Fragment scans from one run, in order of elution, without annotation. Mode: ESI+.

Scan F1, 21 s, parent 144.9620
66.020=5, 68.979=100, 68.986=77, 81.953=5, 84.962=81, 85.962=5, 86.953=5, 86.961=25

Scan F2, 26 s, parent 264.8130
69.035=33, 70.065=93, 70.069=66, 80.052=19, 81.031=27, 94.069=35, 96.046=26, 97.027=30, 97.031=18, 101.030=18, 108.044=26, 114.053=49, 116.073=89, 120.050=66, 122.059=19, 126.057=28, 128.071=23, 140.073=35, 142.049=100, 148.042=37, 152.032=36, 165.066=21, 166.047=43, 166.090=21, 170.053=18, 184.099=16, 194.042=24, 202.103=16

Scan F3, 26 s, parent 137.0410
65.039=6, 78.035=35, 79.034=4, 79.039=5, 79.046=11, 80.050=5, 92.050=43, 92.056=10, 93.058=22, 94.065=100, 95.065=3, 95.073=4

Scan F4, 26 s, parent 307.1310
70.065=94, 72.081=16, 84.081=14, 84.087=15, 87.082=15, 112.079=19, 112.092=14, 114.055=14, 114.087=20, 114.093=47, 114.103=100, 116.070=62, 116.083=23, 128.078=21, 130.097=96, 142.084=25, 150.092=30, 158.090=72, 158.098=14, 168.099=25, 175.120=49, 186.110=20, 202.109=71, 212.088=42, 224.109=27, 227.154=17, 230.099=21, 254.114=18

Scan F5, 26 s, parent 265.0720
81.036=17, 84.051=9, 87.052=6, 87.058=13, 94.064=6, 96.041=9, 96.047=9, 98.023=19, 108.044=23, 114.053=7, 120.040=12, 120.047=25, 122.020=8, 122.059=45, 122.065=33, 124.040=6, 126.057=21, 142.050=100, 148.040=38, 150.059=12, 152.036=36, 165.069=19, 166.049=31, 167.084=9, 170.046=14, 183.078=5, 194.043=19, 211.072=9

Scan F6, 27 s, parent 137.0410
65.039=6, 67.054=3, 78.035=47, 79.042=5, 80.052=3, 92.050=52, 93.058=16, 93.064=4, 94.065=100

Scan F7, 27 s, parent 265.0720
79.056=7, 81.034=18, 94.065=10, 95.051=11, 96.045=13, 97.029=12, 98.024=19, 108.045=27, 120.042=15, 120.051=8, 122.060=87, 123.051=9, 124.042=10, 126.056=22, 131.056=9, 138.053=9, 142.052=100, 143.062=8, 148.042=27, 152.032=21, 152.041=10, 165.065=19, 166.051=36, 167.080=11, 176.041=8, 188.057=8, 194.043=27, 211.073=8

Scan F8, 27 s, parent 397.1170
81.035=27, 87.056=10, 96.048=6, 97.032=6, 100.057=5, 108.044=20, 114.060=6, 122.023=5, 122.060=26, 133.059=10, 142.053=10, 150.054=15, 152.037=8, 165.067=100, 166.046=13, 166.056=21, 167.075=10, 167.082=30, 167.091=12, 168.088=6, 169.039=6, 183.078=6, 194.044=61, 195.048=7, 211.070=82, 212.078=8, 229.080=11, 247.084=6

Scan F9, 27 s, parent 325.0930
61.038=7, 72.045=8, 72.051=4, 84.045=3, 85.030=15, 91.046=3, 96.046=4, 96.054=5, 97.029=6, 103.050=4, 104.078=3, 114.055=100, 115.037=9, 115.044=5, 115.057=4, 127.046=7, 127.059=3, 132.065=91, 133.048=16, 138.050=6, 138.059=6, 140.032=3, 144.029=3, 150.081=6, 181.068=4, 259.093=4, 294.705=6, 307.179=6

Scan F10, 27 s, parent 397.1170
81.035=45, 87.053=12, 96.049=7, 108.042=13, 108.048=15, 114.055=7, 116.034=6, 122.059=22, 122.065=10, 150.052=12, 150.061=12, 152.032=7, 165.066=66, 166.049=32, 166.058=14, 167.079=53, 193.061=8, 194.043=100, 194.053=38, 202.082=6, 211.070=84, 211.081=38, 212.058=10, 212.079=9, 229.079=20, 229.094=10, 247.091=14, 247.103=6

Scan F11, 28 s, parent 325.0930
61.041=14, 69.033=8, 84.047=8, 85.034=16, 96.044=7, 97.026=5, 97.031=9, 103.048=3, 114.055=100, 114.061=26, 115.037=12, 126.043=5, 127.048=5, 127.079=3, 132.059=17, 132.067=51, 132.076=8, 133.050=7, 133.067=3, 134.063=4, 138.060=5, 139.050=4, 145.045=4, 150.078=4, 157.061=7, 157.070=4, 224.098=5, 226.105=6

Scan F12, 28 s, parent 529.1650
81.032=6, 87.060=4, 116.104=4, 116.110=9, 122.062=3, 165.067=10, 167.083=24, 187.080=3, 193.080=7, 194.048=29, 211.072=100, 229.083=38, 230.091=3, 246.133=3, 247.090=27, 265.098=3, 343.116=4, 529.162=3

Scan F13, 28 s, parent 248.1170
72.045=7, 79.052=14, 79.058=8, 80.058=6, 81.071=61, 85.027=12, 98.098=11, 98.103=5, 103.063=11, 110.098=16, 114.055=11, 114.062=14, 132.066=32, 140.104=19, 140.112=8, 158.097=5, 170.088=6, 172.097=11, 184.101=6, 184.123=5, 194.115=10, 194.128=5, 212.126=100, 212.136=44, 213.132=11, 230.113=6, 230.138=88, 231.153=5

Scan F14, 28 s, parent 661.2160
97.031=9, 115.039=5, 116.105=11, 133.059=5, 157.054=12, 157.067=5, 160.097=5, 163.067=5, 167.088=5, 175.068=5, 187.080=9, 193.087=6, 194.044=10, 211.071=100, 212.073=8, 229.083=43, 229.093=10, 247.091=61, 248.077=6, 248.098=9, 265.099=14, 319.112=6, 343.121=9, 361.129=4, 379.121=5, 379.142=10, 644.242=6, 661.212=6

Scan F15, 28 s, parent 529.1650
81.036=12, 97.027=4, 99.052=4, 115.041=5, 116.071=4, 116.106=13, 133.066=6, 150.056=5, 165.064=4, 166.074=4, 167.083=17, 190.075=3, 193.084=13, 194.043=13, 194.051=19, 202.073=4, 205.081=9, 211.071=100, 212.075=13, 229.081=56, 230.083=8, 246.138=4, 247.092=35, 247.105=10, 248.076=4, 248.107=14, 265.098=5, 398.160=4

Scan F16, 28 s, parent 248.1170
72.043=7, 77.044=6, 79.056=6, 81.070=34, 96.044=4, 98.097=26, 110.097=12, 114.047=4, 114.054=16, 114.061=16, 116.113=6, 132.065=29, 133.070=5, 140.107=14, 152.105=5, 172.092=5, 172.102=11, 184.109=4, 188.126=6, 189.106=6, 194.128=6, 212.128=100, 213.137=5, 230.113=4, 230.135=52, 230.151=16, 231.144=5, 231.153=5

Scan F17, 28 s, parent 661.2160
81.032=5, 115.038=5, 116.101=4, 116.112=10, 133.063=7, 193.080=6, 194.045=8, 208.100=4, 211.073=100, 212.065=4, 212.077=6, 223.100=3, 229.082=57, 230.085=5, 247.095=48, 259.078=3, 265.105=8, 325.121=5, 343.113=5, 379.129=4, 397.147=4, 434.130=5, 625.224=3, 643.221=4

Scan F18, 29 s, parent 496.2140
115.039=3, 214.143=100, 215.147=8, 232.154=25, 346.185=8, 478.226=88, 479.230=16

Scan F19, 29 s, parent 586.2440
211.073=5, 226.144=4, 244.154=83, 245.158=7, 262.166=7, 406.205=4, 568.258=100, 569.261=23

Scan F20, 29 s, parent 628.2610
214.144=35, 232.154=11, 610.268=100, 611.272=23

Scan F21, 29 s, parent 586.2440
211.071=3, 226.142=3, 244.154=83, 245.160=7, 262.167=4, 406.206=6, 568.258=100, 569.261=20

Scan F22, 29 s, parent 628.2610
214.144=35, 232.153=9, 610.270=100, 611.274=21

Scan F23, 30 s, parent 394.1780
196.133=6, 214.143=29, 226.145=22, 227.148=4, 232.155=4, 244.154=100, 245.157=8, 245.166=3, 358.186=4, 376.196=27

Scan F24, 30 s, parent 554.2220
214.144=65, 215.148=6, 232.154=24, 233.157=4, 346.184=4, 536.233=100, 537.232=12

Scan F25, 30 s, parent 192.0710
91.053=34, 93.062=17, 94.065=29, 96.083=17, 103.052=15, 106.068=16, 107.052=16, 117.050=17, 117.057=22, 118.064=42, 119.071=12, 119.086=13, 120.078=32, 130.070=14, 131.068=12, 132.077=22, 132.084=22, 133.059=15, 134.098=16, 136.101=28, 146.062=21, 146.096=80, 147.080=17, 150.075=17, 162.103=14, 164.111=14, 175.097=100, 176.115=14

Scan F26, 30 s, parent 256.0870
77.038=6, 84.082=5, 85.029=18, 107.050=100, 107.056=28, 108.060=11, 114.055=8, 115.039=3, 124.043=4, 124.083=4, 132.066=34, 132.071=12, 133.067=8, 196.135=4, 238.111=4, 241.098=4

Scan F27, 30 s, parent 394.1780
178.122=4, 196.135=7, 214.145=22, 226.143=18, 244.154=100, 245.158=11, 376.193=12

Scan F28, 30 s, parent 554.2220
214.144=64, 232.155=28, 346.185=4, 536.234=100, 537.244=20

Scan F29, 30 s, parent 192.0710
81.032=36, 81.039=15, 84.081=14, 91.054=61, 94.063=18, 96.083=18, 105.071=13, 106.070=38, 110.060=19, 117.056=18, 117.075=21, 118.065=31, 118.071=37, 119.056=29, 130.070=25, 131.073=25, 132.084=49, 133.059=26, 136.116=15, 138.093=15, 146.097=100, 147.102=27, 151.064=17, 174.095=26, 175.092=57, 175.103=34, 175.123=19, 176.101=34

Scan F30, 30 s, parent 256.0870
60.044=3, 72.046=12, 77.036=5, 79.053=5, 84.083=4, 85.028=12, 96.045=8, 107.049=100, 108.052=7, 132.067=65, 198.120=4, 238.132=3

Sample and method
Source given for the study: cover crops
Preparation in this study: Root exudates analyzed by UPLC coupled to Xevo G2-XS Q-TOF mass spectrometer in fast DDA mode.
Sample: material: root exudate
Project: CoverCrop RootExudates LCMS/MS DDA
Tags: cover crops
